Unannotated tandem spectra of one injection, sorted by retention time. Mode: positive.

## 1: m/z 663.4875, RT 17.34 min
MAIN PEAKS, >20%	551.1830 523.4650 607.3188 549.1597 552.2117 336.0506 495.0966 551.3340 608.3453 581.2454 550.2616
OTHER PEAKS, <20%	450.0528 449.1464 638.7313 501.1125 496.1226 236.0067 544.6475 562.4153 496.3370 406.2818 336.9743 573.2664 423.0878 580.4281 544.1158 382.2407 545.2717 495.2845 369.1466 602.0842 642.8345 617.4948 563.5531 461.2093 354.9282

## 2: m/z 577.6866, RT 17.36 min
MAIN PEAKS, >20%	310.3383 559.0878 535.0171 239.0378 533.9287 560.4164 366.2717 204.9281 558.3029 557.4033 542.1780 271.0844
OTHER PEAKS, <20%	364.0613 547.3832 241.1085 265.1794 496.2108 575.4379 367.3345 296.9595 462.9283 558.5785 575.2412 337.7721 531.4020 165.0529 396.9597 504.4192 340.1207 406.0848 342.0534 339.8967 276.1465 280.8026 559.2432 195.0530

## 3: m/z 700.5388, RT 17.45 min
MAIN PEAKS, >20%	682.6718 683.6492
OTHER PEAKS, <20%	664.6030 665.6068 654.3762 429.1589 646.5171 601.4241

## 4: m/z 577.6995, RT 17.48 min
MAIN PEAKS, >20%	559.3020 558.9592 226.7425 313.1109 553.4904 438.3654 338.9279 556.3029 277.0603 310.1675 239.0239 575.3220 393.0217 536.0862 554.9277 319.3354 454.9428 487.4279 326.8968 535.1473 278.1469 311.9709 283.1162 359.0842 532.4595
OTHER PEAKS, <20%	312.1158 328.1792 558.2721 479.2403 552.9906 293.1156 572.4899 511.3341 560.1761 413.1139 446.2401

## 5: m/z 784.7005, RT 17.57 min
MAIN PEAKS, >20%	527.2031 501.0751 577.5810 765.5309 658.8969 526.2408 738.7721 667.3140 764.5569 761.1164 600.4453 386.9934 729.7719 524.2715 597.4281 438.1155 599.4199 782.7747 334.0217 370.0218 366.1154 380.0536 741.5486 511.2483 614.5219 731.0212 655.2156
OTHER PEAKS, <20%	722.5532 746.6156 660.1826 673.8359 590.5848 304.9940 291.9276 765.3027 740.6895

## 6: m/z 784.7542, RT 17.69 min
MAIN PEAKS, >20%	527.2385 764.5495 599.2091 600.4813 767.5844 724.3988 267.0843 594.0576 626.3036 397.1470 747.3659 601.1786 765.4977 708.3967 755.1468 287.0532 762.8343 503.1152 766.7452 679.2717 677.9297 637.5226 599.5693 696.6472 251.0834 521.1204 502.2717
OTHER PEAKS, <20%	689.2403 685.5532 731.7094 539.6810 491.1776 504.1785 697.4291 710.7477 338.6831

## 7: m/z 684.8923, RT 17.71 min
MAIN PEAKS, >20%	666.8262 667.5623 666.4977 668.2873 667.7825 618.7416 648.5770 429.9064 282.1009 587.5908
OTHER PEAKS, <20%	283.1157 647.6467 209.8967 629.0536 449.2363 664.4908 631.6390 431.8970 665.1805 649.7877 423.3026 356.8967 354.9277 343.9283 443.0534 385.0213 557.9919 639.8965 375.1784 646.7712 638.9277 676.4593 474.0534 640.0884 392.9628 438.0515

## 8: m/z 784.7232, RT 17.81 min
MAIN PEAKS, >20%	527.2258 381.1781 765.6430 703.3660 764.5735 502.4002 528.2472 529.1661 502.1951 747.6666 599.6161 503.2411 427.0216 723.6468 609.7406 718.3029 735.9598 526.9595 599.3704 527.5148 702.3819 501.1723 600.4020 405.8766 505.2432 766.4420 484.5753 584.4605 739.0378 705.6786 342.2098 768.3649 625.3965
OTHER PEAKS, <20%	538.3036 695.3959 746.6196

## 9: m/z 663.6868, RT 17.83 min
MAIN PEAKS, >20%	551.2399 607.2765 523.3561 495.1065 496.0482 608.3054
OTHER PEAKS, <20%	552.1652 549.2020 496.2013 572.5531 479.8029 550.6798 590.3456 407.2096 381.4649 336.0035 612.5531 366.0845 503.2410 609.4911 564.0845

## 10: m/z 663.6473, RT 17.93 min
MAIN PEAKS, >20%	551.2644 607.2679 495.1065 496.2162 608.2356
OTHER PEAKS, <20%	552.1605 549.0696 551.8357 648.2534 336.0404 523.1926 603.9595 523.6831 607.7675 574.3362 521.5848 549.2869 523.3965 330.0529 649.2403 210.9278 406.1249

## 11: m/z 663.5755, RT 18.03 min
MAIN PEAKS, >20%	551.1832 607.3960 495.1743 552.2318
OTHER PEAKS, <20%	335.9571 496.0638 608.3596 608.1710 523.4709 405.0434 552.8685 549.0942 610.9324 653.3981 545.1469 648.3545 644.0577 643.5856 530.1158 627.9490 337.0529

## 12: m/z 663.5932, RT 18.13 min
MAIN PEAKS, >20%	551.2306 607.3895
OTHER PEAKS, <20%	495.1803 523.3387 496.0618 551.7158 659.0541 608.3270 496.2284 647.1728 552.1031 594.3706 544.2723 620.3967 335.9705 552.2838 513.4907 393.9281 555.3981 616.1470 619.4592 578.0857 369.1783 553.5529

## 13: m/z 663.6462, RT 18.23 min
MAIN PEAKS, >20%	607.2790 551.2372 495.1004 608.3019
OTHER PEAKS, <20%	496.0880 552.2358 647.4451 523.4700 549.1758 648.4805 548.9996 621.3966 440.0531 604.8345 610.4595 521.7008 218.0221 573.4907 332.9598

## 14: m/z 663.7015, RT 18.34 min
MAIN PEAKS, >20%	551.2411 607.3191 552.2120 495.1549
OTHER PEAKS, <20%	608.3259 496.1190 549.2806 617.8837 515.7717 589.8385 645.0844 467.6784 607.7943 647.2677 471.5532 591.2091 587.7217

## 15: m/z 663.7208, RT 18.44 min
MAIN PEAKS, >20%	607.3365 551.1989 495.0554 552.1937
OTHER PEAKS, <20%	608.1589 634.5854 608.4412 621.1782 606.9596 648.3515 551.6691 612.0535 333.9595 336.0246 496.1893 471.4913 604.1781 527.6779 366.9912

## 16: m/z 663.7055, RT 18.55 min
MAIN PEAKS, >20%	551.1949 607.2118 607.3915 495.0855 552.1082 608.3323 523.5107 647.3641
OTHER PEAKS, <20%	552.3063 268.7406 492.3031 496.0094 491.1177 580.4713 549.1827 493.7617 278.0267 259.9593 473.2731 565.2712 607.8136 424.0843 597.8036 646.1793 483.3345 643.1487 594.4910 609.6152 603.0548 518.0226 656.0301 544.4282 235.9594

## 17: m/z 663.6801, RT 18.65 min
MAIN PEAKS, >20%	551.1820 607.3049 495.1427 552.2235 496.1593 608.2968
OTHER PEAKS, <20%	648.2018 655.6634 497.9604 439.1155 648.5168 455.5531 647.5272 607.8917 490.2417 552.6821 540.8036 496.7307 616.3665 501.2718 383.8032 452.0841 647.2053 334.0131 649.3972 632.3342 660.2725 353.7415 616.8364

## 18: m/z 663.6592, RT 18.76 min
MAIN PEAKS, >20%	551.1681 607.3290 552.2777 496.2156 608.3711 333.9785 495.0694
OTHER PEAKS, <20%	648.4414 551.9866 647.4357 440.0906 495.2407 293.9594 661.7728 652.9599 291.9280 344.0217 606.7503 600.0540 640.1476 491.9588 626.2104 456.1790 308.1470 331.0220 590.7090 614.3785 645.1784 550.7402 628.1470 383.8989 607.7269 385.2645 641.2740 640.3406

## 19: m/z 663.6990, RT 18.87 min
MAIN PEAKS, >20%	607.2869 551.2896 552.1497 495.1198 496.1692 608.4124
OTHER PEAKS, <20%	637.5954 549.2836 607.8844 485.5224 495.4339 574.1794 491.0830 659.5213 647.3964 492.4101 608.2136 491.8651 659.9926 498.1197 474.7407

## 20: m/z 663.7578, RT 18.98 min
MAIN PEAKS, >20%	607.3951 551.1838 552.1693 608.2642 496.1377
OTHER PEAKS, <20%	550.3148 495.1136 617.1154 618.6473 520.9911 492.9281 647.3477 550.5651 432.9910 598.3970 617.7407 646.1464 639.4924 496.4733 549.2228 615.8975 558.3902 497.8976 529.0739 637.1476 648.3965 381.8040 236.0840 607.7217

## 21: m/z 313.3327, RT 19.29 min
MAIN PEAKS, >20%	157.9906 136.9817 123.1469 296.2404 214.9592 124.0532 240.0853 151.0844 231.8970
OTHER PEAKS, <20%	237.1145 257.9860

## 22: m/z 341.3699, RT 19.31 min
MAIN PEAKS, >20%	284.7772 109.1109 136.9747 123.1152 285.1839 111.1059
OTHER PEAKS, <20%	127.0215 191.1464 247.1466 153.0525

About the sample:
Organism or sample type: Fungi
Instrument: amaZon X
Preparation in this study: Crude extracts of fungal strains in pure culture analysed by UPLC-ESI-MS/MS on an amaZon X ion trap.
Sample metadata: setting: root endosphere isolate; method: UPLC-ESI-MS/MS, amaZon X; material: crude extract of pure fungal culture
Dataset: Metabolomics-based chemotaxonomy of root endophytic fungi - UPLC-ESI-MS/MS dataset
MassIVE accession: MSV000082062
